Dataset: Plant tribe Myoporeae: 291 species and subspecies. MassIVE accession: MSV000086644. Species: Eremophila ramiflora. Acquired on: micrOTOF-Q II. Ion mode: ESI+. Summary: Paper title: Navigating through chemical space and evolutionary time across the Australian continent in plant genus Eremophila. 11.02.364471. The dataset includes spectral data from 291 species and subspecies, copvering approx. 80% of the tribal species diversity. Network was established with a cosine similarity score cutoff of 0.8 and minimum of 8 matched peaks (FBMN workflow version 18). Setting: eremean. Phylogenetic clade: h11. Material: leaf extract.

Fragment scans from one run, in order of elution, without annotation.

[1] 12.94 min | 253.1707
m/z 67.0519 [40]; 69.0692 [23]; 79.0540 [37]; 81.0701 [52]; 85.0642 [91]; 91.0535 [26]; 93.0699 [48]; 107.0854 [100]; 133.1042 [22]; 135.0799 [42]

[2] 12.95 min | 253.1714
m/z 79.0531 [42]; 81.0698 [46]; 85.0643 [73]; 91.0545 [21]; 93.0687 [48]; 95.0846 [17]; 105.0691 [19]; 107.0855 [100]; 133.1015 [20]; 135.0818 [45]

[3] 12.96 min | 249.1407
m/z 79.0546 [4]; 83.0487 [31]; 91.0527 [4]; 93.0691 [4]; 95.0126 [100]; 96.0156 [6]; 119.0853 [6]; 121.1006 [9]; 129.0712 [5]; 147.0807 [21]

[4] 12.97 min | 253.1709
m/z 69.0697 [21]; 79.0538 [36]; 81.0689 [60]; 85.0644 [95]; 91.0538 [24]; 93.0693 [46]; 105.0687 [21]; 107.0860 [100]; 133.1031 [16]; 135.0799 [51]

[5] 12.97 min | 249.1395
m/z 79.0545 [4]; 81.0695 [3]; 83.0485 [31]; 93.0688 [4]; 95.0126 [100]; 96.0157 [5]; 119.0850 [6]; 121.1003 [6]; 129.0698 [5]; 147.0803 [23]

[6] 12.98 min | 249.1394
m/z 79.0535 [4]; 81.0698 [4]; 83.0488 [34]; 93.0700 [4]; 95.0125 [100]; 96.0163 [5]; 119.0851 [6]; 121.1006 [7]; 129.0711 [5]; 147.0804 [23]

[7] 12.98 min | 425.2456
m/z 95.0847 [42]; 107.0851 [30]; 109.1010 [33]; 121.1013 [32]; 123.1165 [51]; 135.1164 [25]; 285.2196 [28]; 303.2318 [100]; 304.2339 [27]; 321.2420 [25]

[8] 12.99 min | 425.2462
m/z 81.0690 [24]; 95.0851 [36]; 107.0868 [22]; 109.1005 [32]; 121.1014 [29]; 123.1165 [32]; 135.1169 [22]; 285.2221 [24]; 303.2303 [100]; 304.2343 [26]

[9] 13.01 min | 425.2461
m/z 81.0693 [22]; 95.0856 [33]; 107.0851 [26]; 109.1009 [29]; 121.1010 [29]; 123.1160 [46]; 135.1164 [23]; 285.2215 [22]; 303.2311 [100]; 304.2338 [22]

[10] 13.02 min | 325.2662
m/z 81.0701 [76]; 93.0680 [44]; 95.0855 [100]; 107.0848 [34]; 109.1019 [63]; 119.0844 [36]; 121.1027 [44]; 123.1173 [40]; 133.0996 [29]; 135.1162 [40]

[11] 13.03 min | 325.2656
m/z 81.0694 [80]; 83.0842 [28]; 93.0692 [32]; 95.0853 [100]; 107.0856 [46]; 109.1007 [66]; 119.0837 [27]; 121.1007 [45]; 123.1160 [40]; 135.1163 [27]

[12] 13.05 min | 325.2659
m/z 67.0543 [34]; 69.0694 [32]; 81.0696 [74]; 93.0705 [38]; 95.0854 [100]; 107.0859 [54]; 109.1012 [77]; 121.1012 [50]; 123.1174 [46]; 135.1161 [32]

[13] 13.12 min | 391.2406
m/z 81.0665 [8]; 119.0849 [7]; 121.1008 [8]; 135.1139 [7]; 175.1521 [8]; 201.1640 [8]; 269.2252 [11]; 358.2589 [7]; 376.2589 [100]; 377.2651 [23]

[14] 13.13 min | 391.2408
m/z 93.0687 [13]; 95.0853 [16]; 105.0670 [13]; 119.0838 [13]; 121.0997 [17]; 161.1293 [12]; 185.1290 [10]; 269.2325 [15]; 376.2611 [100]; 377.2572 [13]

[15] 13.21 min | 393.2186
m/z 95.0490 [30]; 133.1000 [21]; 145.0991 [9]; 175.1466 [14]; 191.1456 [26]; 201.1297 [17]; 219.1391 [19]; 251.1680 [11]; 376.2541 [100]; 377.2577 [31]

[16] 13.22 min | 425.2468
m/z 95.0857 [33]; 107.0858 [24]; 109.1007 [27]; 121.1021 [29]; 123.1170 [42]; 135.1164 [22]; 149.1317 [21]; 285.2217 [28]; 303.2314 [100]; 304.2319 [24]

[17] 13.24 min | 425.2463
m/z 81.0696 [20]; 95.0860 [26]; 107.0854 [21]; 109.1010 [26]; 121.1002 [28]; 123.1162 [44]; 149.1310 [21]; 285.2202 [28]; 303.2306 [100]; 304.2342 [23]

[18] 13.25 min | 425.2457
m/z 81.0692 [18]; 95.0853 [28]; 107.0854 [25]; 109.1008 [27]; 121.1011 [22]; 123.1166 [42]; 135.1163 [18]; 285.2213 [27]; 303.2307 [100]; 304.2346 [21]

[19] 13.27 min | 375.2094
m/z 67.0532 [29]; 83.0484 [63]; 95.0512 [100]; 121.1017 [14]; 173.1295 [15]; 191.1428 [22]; 201.1260 [66]; 202.1335 [27]; 269.1852 [13]; 315.1924 [30]

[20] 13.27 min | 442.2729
m/z 95.0865 [11]; 121.1017 [10]; 123.1174 [22]; 149.1331 [13]; 257.2241 [12]; 267.2097 [15]; 285.2194 [28]; 303.2307 [100]; 304.2335 [20]; 321.2398 [27]

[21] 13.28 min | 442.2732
m/z 95.0851 [10]; 123.1162 [20]; 221.1509 [9]; 257.2260 [10]; 267.2123 [11]; 285.2235 [27]; 303.2307 [100]; 304.2354 [17]; 321.2405 [27]; 407.2464 [12]

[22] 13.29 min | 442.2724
m/z 107.0862 [11]; 109.1012 [11]; 121.1004 [13]; 123.1193 [19]; 257.2218 [10]; 267.2118 [14]; 285.2194 [28]; 303.2314 [100]; 304.2347 [29]; 321.2403 [25]

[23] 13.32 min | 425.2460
m/z 81.0695 [20]; 95.0854 [29]; 107.0852 [21]; 109.1012 [23]; 121.1003 [26]; 123.1162 [41]; 149.1317 [18]; 285.2207 [26]; 303.2310 [100]; 304.2339 [22]

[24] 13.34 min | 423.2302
m/z 81.0692 [17]; 95.0853 [31]; 107.0860 [20]; 109.1012 [22]; 121.1014 [23]; 123.1165 [45]; 135.1156 [19]; 267.2109 [18]; 285.2211 [28]; 303.2317 [100]

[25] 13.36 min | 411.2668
m/z 81.0690 [75]; 93.0686 [34]; 95.0854 [100]; 107.0844 [50]; 109.1003 [70]; 121.1026 [48]; 123.1152 [55]; 137.1312 [29]; 147.1168 [30]; 163.1447 [34]

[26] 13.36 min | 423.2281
m/z 95.0857 [29]; 109.1015 [22]; 121.1014 [27]; 123.1166 [50]; 135.1168 [18]; 149.1319 [18]; 161.1315 [18]; 257.2256 [18]; 285.2218 [30]; 303.2318 [100]

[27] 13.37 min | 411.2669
m/z 81.0701 [82]; 83.0859 [37]; 93.0703 [40]; 95.0852 [97]; 107.0854 [46]; 109.1010 [100]; 121.1003 [64]; 123.1169 [72]; 135.1173 [51]; 163.1452 [38]

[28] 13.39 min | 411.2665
m/z 81.0697 [67]; 95.0847 [100]; 107.0850 [61]; 109.1010 [71]; 121.1025 [43]; 123.1171 [80]; 135.1168 [50]; 137.1320 [31]; 147.1165 [31]; 149.1318 [35]

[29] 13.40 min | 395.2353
m/z 81.0693 [57]; 93.0686 [45]; 95.0865 [100]; 109.1025 [43]; 121.1008 [39]; 133.0992 [47]; 135.1171 [58]; 147.1166 [47]; 255.2114 [63]; 291.2309 [89]

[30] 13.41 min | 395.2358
m/z 95.0843 [100]; 109.1014 [44]; 119.0860 [39]; 121.1002 [44]; 133.1019 [36]; 135.1152 [51]; 147.1172 [35]; 149.1312 [42]; 255.2135 [50]; 291.2315 [67]

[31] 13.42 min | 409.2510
m/z 81.0703 [49]; 95.0853 [71]; 107.0847 [44]; 109.1009 [52]; 121.1017 [40]; 123.1159 [100]; 135.1170 [61]; 147.1162 [36]; 163.1479 [38]; 269.2261 [40]

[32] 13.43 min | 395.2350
m/z 81.0701 [59]; 95.0862 [100]; 107.0853 [46]; 119.0850 [42]; 121.1010 [50]; 133.1005 [43]; 135.1172 [64]; 149.1316 [48]; 255.2117 [58]; 291.2311 [74]

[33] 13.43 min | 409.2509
m/z 81.0690 [38]; 95.0853 [65]; 107.0864 [33]; 109.1006 [73]; 123.1162 [100]; 135.1171 [72]; 149.1333 [36]; 163.1461 [35]; 269.2254 [54]; 287.2379 [35]

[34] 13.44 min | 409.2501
m/z 81.0694 [54]; 93.0688 [34]; 95.0849 [77]; 97.0988 [36]; 109.1006 [66]; 121.1001 [48]; 123.1162 [100]; 135.1159 [64]; 269.2242 [45]; 287.2338 [34]

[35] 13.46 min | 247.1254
m/z 83.0488 [100]; 84.0517 [5]; 85.0638 [24]; 93.0692 [10]; 95.0126 [95]; 99.0435 [16]; 105.0705 [6]; 121.1009 [18]; 147.0806 [9]; 165.0896 [7]

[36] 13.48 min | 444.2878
m/z 109.1030 [13]; 125.1000 [10]; 127.1144 [42]; 135.1134 [11]; 139.1126 [97]; 149.0935 [15]; 167.1068 [31]; 247.2161 [14]; 265.2154 [100]; 266.2227 [15]

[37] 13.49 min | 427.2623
m/z 95.0863 [32]; 109.1015 [21]; 121.1022 [29]; 123.1148 [31]; 135.1149 [24]; 139.1119 [100]; 149.0945 [25]; 167.1066 [26]; 265.2142 [33]; 303.2368 [20]

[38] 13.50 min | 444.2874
m/z 121.0999 [19]; 123.1148 [14]; 127.1110 [38]; 139.1122 [95]; 149.0963 [19]; 167.1062 [22]; 247.2033 [15]; 265.2151 [100]; 266.2197 [34]; 323.2597 [13]

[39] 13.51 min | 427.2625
m/z 95.0835 [14]; 109.1014 [31]; 121.1008 [31]; 123.1170 [14]; 127.1111 [23]; 139.1107 [100]; 149.0955 [26]; 167.1082 [28]; 247.2066 [12]; 265.2163 [36]

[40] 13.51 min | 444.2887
m/z 109.0995 [22]; 121.1010 [14]; 127.1112 [33]; 139.1120 [76]; 149.0975 [12]; 167.1082 [23]; 229.1962 [12]; 247.2042 [18]; 265.2160 [100]; 266.2181 [16]

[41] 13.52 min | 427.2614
m/z 95.0862 [16]; 109.1010 [30]; 121.1011 [30]; 123.1174 [21]; 127.1113 [23]; 135.1164 [16]; 139.1114 [100]; 149.0945 [29]; 167.1042 [29]; 265.2153 [27]

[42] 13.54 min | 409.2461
m/z 81.0685 [65]; 95.0863 [97]; 107.0853 [55]; 109.1015 [49]; 121.1000 [62]; 123.1159 [38]; 147.1170 [35]; 149.1324 [37]; 305.2478 [100]; 306.2574 [30]

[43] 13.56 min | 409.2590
m/z 81.0687 [48]; 95.0856 [58]; 107.0841 [37]; 109.1012 [50]; 121.1017 [35]; 123.1167 [45]; 133.1010 [40]; 135.1191 [32]; 147.1174 [31]; 305.2442 [100]

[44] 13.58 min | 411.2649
m/z 81.0701 [65]; 95.0850 [100]; 107.0848 [60]; 109.1006 [89]; 121.1009 [51]; 123.1147 [52]; 133.0997 [36]; 135.1154 [54]; 149.1328 [41]; 163.1457 [49]

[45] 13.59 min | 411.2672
m/z 81.0699 [72]; 95.0853 [100]; 107.0854 [49]; 109.1014 [66]; 121.1016 [60]; 123.1167 [58]; 133.1005 [40]; 135.1180 [50]; 149.1325 [50]; 163.1460 [31]

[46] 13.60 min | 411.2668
m/z 81.0693 [76]; 93.0696 [38]; 95.0855 [100]; 107.0855 [37]; 109.1004 [71]; 121.1011 [56]; 123.1167 [53]; 135.1161 [45]; 149.1318 [38]; 163.1488 [33]

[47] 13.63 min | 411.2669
m/z 81.0697 [70]; 83.0856 [32]; 93.0700 [33]; 95.0856 [100]; 107.0856 [42]; 109.1012 [78]; 121.1014 [53]; 123.1168 [59]; 135.1159 [46]; 149.1317 [37]

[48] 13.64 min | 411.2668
m/z 81.0693 [71]; 83.0852 [32]; 93.0697 [34]; 95.0852 [100]; 107.0853 [47]; 109.1009 [81]; 121.1015 [53]; 123.1165 [58]; 135.1170 [46]; 149.1324 [36]

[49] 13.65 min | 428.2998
m/z 81.0685 [68]; 83.0835 [45]; 95.0843 [86]; 109.1016 [78]; 121.1012 [43]; 123.1182 [49]; 135.1159 [55]; 271.2443 [54]; 289.2523 [100]; 307.2616 [89]

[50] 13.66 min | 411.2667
m/z 81.0695 [71]; 83.0852 [33]; 93.0693 [31]; 95.0852 [100]; 107.0853 [46]; 109.1009 [78]; 121.1009 [55]; 123.1166 [54]; 135.1163 [46]; 149.1325 [32]

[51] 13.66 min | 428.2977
m/z 81.0693 [62]; 95.0851 [69]; 107.0848 [41]; 109.1002 [83]; 121.1013 [43]; 123.1175 [49]; 135.1159 [46]; 271.2392 [63]; 289.2509 [100]; 307.2615 [79]

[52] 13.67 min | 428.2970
m/z 81.0692 [65]; 95.0848 [62]; 107.0846 [33]; 109.1008 [55]; 121.1018 [47]; 123.1154 [53]; 135.1154 [47]; 271.2398 [40]; 289.2512 [100]; 307.2639 [81]

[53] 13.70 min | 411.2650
m/z 81.0695 [74]; 83.0855 [32]; 95.0853 [100]; 107.0853 [48]; 109.1009 [87]; 121.1008 [54]; 123.1167 [60]; 135.1165 [50]; 149.1316 [35]; 163.1473 [31]

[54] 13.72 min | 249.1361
m/z 83.0481 [9]; 85.0639 [25]; 93.0696 [11]; 95.0126 [100]; 96.0147 [9]; 99.0438 [16]; 105.0683 [8]; 121.1019 [28]; 147.0802 [12]; 165.0881 [16]

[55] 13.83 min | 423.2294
m/z 107.0841 [11]; 121.1017 [21]; 123.0809 [40]; 123.1181 [15]; 159.1183 [19]; 283.2046 [19]; 301.2173 [100]; 302.2212 [27]; 319.2228 [42]; 405.2247 [13]

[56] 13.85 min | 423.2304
m/z 81.0683 [15]; 95.0809 [18]; 121.1008 [13]; 123.0802 [52]; 133.1021 [12]; 273.2112 [12]; 283.2023 [25]; 301.2178 [100]; 302.2184 [22]; 319.2241 [34]

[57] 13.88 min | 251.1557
m/z 85.0635 [23]; 93.0684 [6]; 95.0123 [100]; 96.0146 [9]; 99.0439 [20]; 105.0722 [4]; 121.1001 [17]; 147.0800 [5]; 165.0916 [8]; 167.0664 [8]

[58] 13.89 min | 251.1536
m/z 83.0476 [9]; 85.0641 [23]; 93.0687 [8]; 95.0125 [100]; 96.0168 [10]; 99.0440 [11]; 121.1015 [16]; 147.0808 [5]; 165.0890 [9]; 167.0688 [4]

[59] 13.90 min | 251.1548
m/z 83.0484 [10]; 85.0631 [28]; 93.0705 [8]; 95.0129 [100]; 96.0156 [8]; 99.0436 [13]; 121.1010 [21]; 147.0766 [6]; 165.0900 [13]; 167.0712 [5]

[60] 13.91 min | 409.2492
m/z 81.0691 [68]; 95.0858 [87]; 107.0856 [46]; 109.1008 [96]; 121.1007 [60]; 123.1162 [57]; 135.1150 [50]; 149.1329 [55]; 287.2340 [39]; 305.2461 [100]

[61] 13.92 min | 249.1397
m/z 79.0523 [6]; 83.0476 [8]; 85.0642 [32]; 93.0688 [11]; 95.0125 [100]; 96.0169 [5]; 99.0443 [24]; 121.1008 [21]; 147.0787 [6]; 165.0917 [13]

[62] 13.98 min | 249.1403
m/z 83.0481 [6]; 85.0641 [34]; 93.0696 [15]; 95.0129 [100]; 99.0453 [23]; 121.1008 [26]; 147.0791 [9]; 149.0605 [6]; 165.0903 [14]; 167.0662 [7]

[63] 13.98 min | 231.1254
m/z 67.0543 [7]; 79.0559 [10]; 81.0698 [11]; 93.0725 [18]; 95.0124 [100]; 96.0194 [7]; 105.0719 [19]; 106.0750 [11]; 109.0639 [6]; 121.1011 [25]

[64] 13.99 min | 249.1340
m/z 83.0483 [7]; 85.0641 [27]; 93.0695 [13]; 95.0126 [100]; 96.0152 [6]; 99.0434 [24]; 105.0687 [7]; 121.1009 [26]; 147.0807 [8]; 165.0925 [12]

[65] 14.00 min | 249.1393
m/z 85.0646 [28]; 93.0693 [11]; 95.0127 [100]; 99.0439 [19]; 105.0688 [5]; 119.0846 [6]; 121.0997 [23]; 147.0801 [7]; 165.0914 [12]; 167.0702 [5]

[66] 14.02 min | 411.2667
m/z 81.0691 [75]; 95.0858 [100]; 107.0864 [49]; 109.1017 [73]; 121.1016 [68]; 123.1163 [70]; 135.1161 [52]; 147.1158 [55]; 149.1321 [62]; 271.2423 [48]

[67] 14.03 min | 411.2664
m/z 81.0696 [73]; 93.0691 [38]; 95.0858 [100]; 107.0852 [42]; 109.1015 [70]; 121.1006 [47]; 123.1173 [57]; 135.1174 [38]; 147.1169 [36]; 149.1320 [41]

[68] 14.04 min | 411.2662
m/z 81.0693 [78]; 95.0861 [100]; 107.0856 [44]; 109.1008 [93]; 121.1023 [58]; 123.1158 [51]; 133.1010 [43]; 135.1173 [49]; 149.1333 [57]; 271.2398 [47]

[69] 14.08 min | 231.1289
m/z 79.0568 [5]; 91.0552 [11]; 93.0686 [33]; 94.0691 [4]; 95.0118 [100]; 105.0688 [9]; 119.0847 [6]; 121.0616 [5]; 121.1032 [33]; 122.1135 [5]

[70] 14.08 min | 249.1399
m/z 83.0497 [5]; 85.0642 [33]; 93.0698 [10]; 95.0127 [100]; 96.0169 [5]; 99.0438 [24]; 105.0692 [5]; 121.1010 [26]; 147.0788 [6]; 165.0907 [15]

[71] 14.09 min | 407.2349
m/z 81.0688 [100]; 95.0857 [66]; 107.0863 [33]; 109.0634 [44]; 109.1012 [28]; 121.1011 [38]; 133.1019 [37]; 135.1182 [35]; 137.0967 [42]; 161.1337 [28]

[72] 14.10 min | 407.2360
m/z 81.0692 [100]; 95.0853 [64]; 107.0851 [45]; 109.0658 [55]; 109.1014 [36]; 121.1005 [31]; 123.1180 [28]; 137.0949 [48]; 161.1322 [31]; 303.2311 [28]

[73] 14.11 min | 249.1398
m/z 85.0646 [27]; 93.0690 [10]; 95.0124 [100]; 96.0161 [5]; 99.0436 [23]; 105.0692 [6]; 121.1009 [24]; 147.0807 [6]; 165.0908 [13]; 167.0709 [4]

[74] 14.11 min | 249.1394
m/z 85.0645 [27]; 93.0695 [10]; 95.0126 [100]; 96.0154 [5]; 99.0439 [22]; 105.0697 [5]; 121.1011 [24]; 147.0807 [5]; 165.0914 [13]; 167.0711 [5]

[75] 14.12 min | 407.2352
m/z 81.0696 [100]; 95.0853 [53]; 107.0858 [37]; 109.0657 [51]; 109.1020 [31]; 123.1166 [32]; 135.1149 [29]; 137.0945 [31]; 147.1179 [33]; 201.1620 [32]

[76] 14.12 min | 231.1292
m/z 77.0390 [5]; 79.0545 [11]; 81.0683 [4]; 91.0530 [8]; 93.0692 [26]; 95.0127 [100]; 105.0706 [12]; 109.0634 [6]; 119.0861 [5]; 121.1009 [34]

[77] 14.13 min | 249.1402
m/z 83.0491 [4]; 85.0645 [27]; 93.0697 [9]; 95.0126 [100]; 96.0163 [4]; 99.0439 [22]; 105.0691 [5]; 121.1010 [24]; 147.0802 [6]; 165.0914 [13]

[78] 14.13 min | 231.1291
m/z 79.0537 [9]; 81.0330 [3]; 81.0681 [7]; 91.0556 [7]; 93.0706 [23]; 95.0134 [100]; 96.0174 [4]; 105.0699 [9]; 109.0670 [4]; 121.1010 [39]

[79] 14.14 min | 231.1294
m/z 79.0543 [9]; 81.0691 [6]; 91.0542 [5]; 93.0705 [19]; 95.0128 [100]; 96.0179 [4]; 105.0692 [13]; 109.0662 [5]; 119.0868 [4]; 121.1005 [33]

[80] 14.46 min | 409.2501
m/z 69.0693 [47]; 95.0831 [37]; 109.1010 [39]; 121.1013 [42]; 135.1162 [36]; 149.1326 [33]; 173.1330 [42]; 213.1630 [34]; 269.2262 [100]; 287.2363 [43]

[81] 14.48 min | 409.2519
m/z 69.0701 [31]; 95.0846 [39]; 107.0857 [33]; 121.1016 [62]; 135.1173 [42]; 147.1148 [38]; 213.1651 [30]; 269.2257 [100]; 287.2356 [46]; 305.2452 [33]

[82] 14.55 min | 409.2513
m/z 69.0691 [32]; 81.0688 [31]; 95.0847 [42]; 109.1005 [42]; 121.1003 [39]; 135.1164 [41]; 147.1154 [31]; 187.1477 [29]; 269.2257 [100]; 287.2344 [41]

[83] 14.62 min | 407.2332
m/z 69.0685 [32]; 81.0675 [36]; 95.0844 [37]; 109.0999 [27]; 121.1015 [30]; 135.1180 [31]; 147.1143 [23]; 161.1339 [28]; 269.2269 [100]; 287.2347 [33]

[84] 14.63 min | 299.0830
m/z 91.0530 [40]; 256.0707 [60]; 284.0668 [80]; 284.0991 [100]; 285.0693 [33]

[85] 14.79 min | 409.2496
m/z 81.0703 [71]; 93.0692 [48]; 95.0859 [100]; 107.0851 [42]; 109.1006 [52]; 121.1007 [90]; 123.1182 [38]; 133.1001 [56]; 135.1163 [55]; 269.2242 [39]

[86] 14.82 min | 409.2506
m/z 81.0694 [92]; 93.0688 [58]; 95.0842 [100]; 107.0861 [82]; 109.1008 [82]; 119.0853 [67]; 121.1018 [57]; 123.1150 [75]; 135.1167 [71]; 147.1178 [56]

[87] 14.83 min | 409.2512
m/z 81.0695 [92]; 93.0694 [73]; 95.0856 [100]; 107.0858 [83]; 109.1014 [85]; 119.0840 [58]; 121.1014 [94]; 123.1165 [55]; 133.0995 [57]; 135.1160 [79]

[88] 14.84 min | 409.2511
m/z 81.0691 [63]; 93.0697 [56]; 95.0859 [100]; 107.0853 [48]; 109.1014 [70]; 121.1015 [57]; 123.1171 [74]; 135.1169 [54]; 147.1162 [47]; 161.1341 [55]

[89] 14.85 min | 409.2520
m/z 81.0692 [100]; 95.0854 [96]; 107.0857 [73]; 109.1016 [97]; 119.0851 [57]; 121.1015 [82]; 123.1168 [55]; 133.1001 [74]; 135.1162 [74]; 147.1174 [55]

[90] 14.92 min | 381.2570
m/z 81.0696 [36]; 95.0847 [40]; 105.0685 [31]; 107.0857 [36]; 109.1014 [34]; 121.1002 [53]; 123.1173 [74]; 135.1167 [30]; 149.1329 [31]; 303.2312 [100]

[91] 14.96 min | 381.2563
m/z 81.0691 [23]; 95.0855 [36]; 107.0853 [30]; 109.1015 [30]; 121.1021 [35]; 123.1166 [45]; 133.1017 [28]; 135.1190 [25]; 149.1314 [28]; 303.2300 [100]

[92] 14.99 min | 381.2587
m/z 95.0855 [50]; 107.0851 [32]; 109.1004 [47]; 121.1020 [30]; 123.1169 [77]; 133.1019 [32]; 147.1169 [28]; 149.1326 [29]; 285.2201 [37]; 303.2299 [100]

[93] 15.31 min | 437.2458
m/z 81.0696 [24]; 95.0844 [30]; 109.0992 [27]; 123.1162 [28]; 149.0918 [24]; 199.1467 [25]; 255.2097 [65]; 273.2190 [26]; 283.2053 [40]; 301.2133 [100]

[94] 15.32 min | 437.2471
m/z 95.0842 [37]; 107.0858 [30]; 123.1173 [39]; 133.1003 [45]; 149.0948 [28]; 199.1441 [37]; 255.2110 [96]; 283.2042 [32]; 301.2170 [100]; 302.2188 [29]

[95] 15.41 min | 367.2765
m/z 69.0703 [28]; 81.0688 [56]; 93.0702 [37]; 95.0860 [100]; 107.0851 [75]; 109.1019 [81]; 121.1012 [39]; 123.1170 [47]; 135.1150 [38]; 149.1319 [40]

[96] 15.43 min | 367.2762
m/z 81.0690 [80]; 83.0861 [44]; 93.0701 [39]; 95.0854 [100]; 107.0862 [52]; 109.1010 [92]; 121.1019 [45]; 123.1163 [59]; 135.1162 [50]; 149.1311 [40]

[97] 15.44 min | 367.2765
m/z 81.0698 [90]; 83.0848 [48]; 93.0695 [41]; 95.0858 [100]; 107.0857 [65]; 109.1008 [92]; 119.0847 [38]; 121.1013 [66]; 123.1166 [87]; 135.1165 [56]

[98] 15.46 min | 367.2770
m/z 81.0698 [70]; 83.0856 [26]; 93.0703 [33]; 95.0851 [100]; 107.0864 [33]; 109.1010 [61]; 121.1007 [46]; 123.1161 [51]; 135.1161 [41]; 147.1155 [26]

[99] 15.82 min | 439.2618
m/z 95.0854 [32]; 107.0867 [33]; 121.1009 [42]; 123.1155 [34]; 135.1149 [38]; 147.1156 [27]; 257.2266 [31]; 285.2173 [52]; 303.2296 [100]; 335.2533 [33]

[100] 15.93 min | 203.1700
m/z 81.0690 [36]; 91.0548 [61]; 93.0714 [25]; 95.0858 [47]; 105.0697 [100]; 107.0833 [24]; 109.1011 [23]; 119.0866 [58]; 133.1013 [44]; 147.1173 [72]

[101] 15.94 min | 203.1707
m/z 79.0536 [26]; 81.0697 [31]; 91.0534 [45]; 93.0692 [24]; 95.0859 [30]; 105.0699 [100]; 107.0830 [25]; 119.0842 [70]; 133.1015 [33]; 147.1166 [61]

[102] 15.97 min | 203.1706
m/z 67.0538 [25]; 81.0697 [31]; 91.0538 [48]; 93.0702 [20]; 95.0844 [24]; 105.0695 [100]; 109.1028 [21]; 119.0857 [65]; 133.1019 [34]; 147.1169 [59]

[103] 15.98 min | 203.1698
m/z 79.0548 [19]; 81.0691 [30]; 91.0535 [38]; 93.0702 [19]; 95.0858 [23]; 105.0700 [100]; 109.1023 [18]; 119.0854 [51]; 133.1019 [32]; 147.1171 [62]

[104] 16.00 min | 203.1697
m/z 67.0545 [26]; 81.0708 [22]; 91.0554 [39]; 93.0698 [21]; 95.0859 [21]; 105.0696 [100]; 107.0867 [14]; 119.0850 [49]; 133.1006 [34]; 147.1181 [37]

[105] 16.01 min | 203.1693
m/z 67.0551 [18]; 79.0537 [20]; 81.0699 [19]; 91.0546 [40]; 95.0860 [25]; 105.0698 [100]; 107.0828 [21]; 119.0846 [44]; 133.1007 [45]; 147.1167 [47]

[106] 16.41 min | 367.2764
m/z 81.0696 [94]; 93.0693 [43]; 95.0857 [100]; 107.0858 [73]; 109.1008 [84]; 121.1020 [64]; 123.1166 [49]; 135.1159 [52]; 147.1173 [41]; 149.1315 [51]

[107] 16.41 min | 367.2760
m/z 81.0694 [78]; 83.0856 [33]; 95.0862 [99]; 107.0854 [62]; 109.1006 [100]; 121.1011 [56]; 123.1169 [70]; 133.1010 [34]; 135.1152 [48]; 149.1335 [42]

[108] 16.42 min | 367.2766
m/z 81.0696 [77]; 93.0690 [35]; 95.0854 [100]; 107.0845 [59]; 109.1012 [92]; 121.0991 [54]; 123.1170 [68]; 133.1003 [38]; 135.1163 [52]; 149.1309 [50]

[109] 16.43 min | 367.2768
m/z 81.0691 [48]; 83.0841 [28]; 93.0702 [35]; 95.0851 [100]; 107.0849 [42]; 109.1008 [74]; 121.1006 [40]; 123.1170 [51]; 135.1162 [37]; 149.1317 [37]

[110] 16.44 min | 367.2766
m/z 81.0696 [81]; 93.0697 [46]; 95.0855 [92]; 107.0856 [65]; 109.1007 [100]; 121.1009 [67]; 123.1178 [66]; 135.1166 [65]; 147.1168 [41]; 149.1328 [55]

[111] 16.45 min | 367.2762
m/z 81.0696 [86]; 95.0856 [100]; 107.0860 [46]; 109.1016 [94]; 121.1018 [55]; 123.1168 [58]; 133.1004 [44]; 135.1163 [48]; 147.1166 [39]; 149.1316 [48]

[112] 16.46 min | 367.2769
m/z 81.0693 [65]; 95.0852 [100]; 107.0851 [50]; 109.1015 [68]; 121.1009 [55]; 123.1171 [53]; 135.1166 [47]; 137.1318 [30]; 149.1307 [38]; 161.1322 [31]

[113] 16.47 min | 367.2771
m/z 81.0695 [70]; 93.0701 [41]; 95.0850 [100]; 107.0865 [57]; 109.1009 [80]; 121.1015 [57]; 123.1166 [57]; 133.1004 [36]; 135.1173 [52]; 149.1327 [43]

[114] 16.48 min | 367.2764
m/z 81.0697 [79]; 83.0852 [39]; 95.0850 [100]; 107.0857 [56]; 109.1016 [77]; 119.0845 [43]; 121.1016 [58]; 123.1162 [64]; 135.1160 [55]; 149.1325 [41]

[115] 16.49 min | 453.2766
m/z 81.0696 [72]; 95.0853 [100]; 107.0856 [62]; 109.1008 [93]; 121.1010 [73]; 123.1174 [80]; 135.1173 [75]; 149.1308 [63]; 271.2401 [89]; 349.2760 [63]

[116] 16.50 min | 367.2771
m/z 81.0695 [69]; 95.0857 [100]; 107.0849 [53]; 109.1014 [72]; 121.1008 [55]; 123.1161 [61]; 133.1014 [31]; 135.1157 [45]; 147.1176 [35]; 149.1314 [47]

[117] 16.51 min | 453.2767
m/z 81.0694 [78]; 95.0849 [100]; 107.0860 [58]; 109.1017 [79]; 121.1013 [68]; 123.1163 [77]; 135.1166 [76]; 149.1303 [62]; 163.1484 [57]; 271.2418 [99]

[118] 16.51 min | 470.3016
m/z 95.0858 [36]; 109.0984 [41]; 123.1165 [36]; 161.1313 [29]; 163.1490 [29]; 189.1660 [28]; 271.2414 [100]; 289.2502 [69]; 331.2653 [54]; 349.2752 [91]
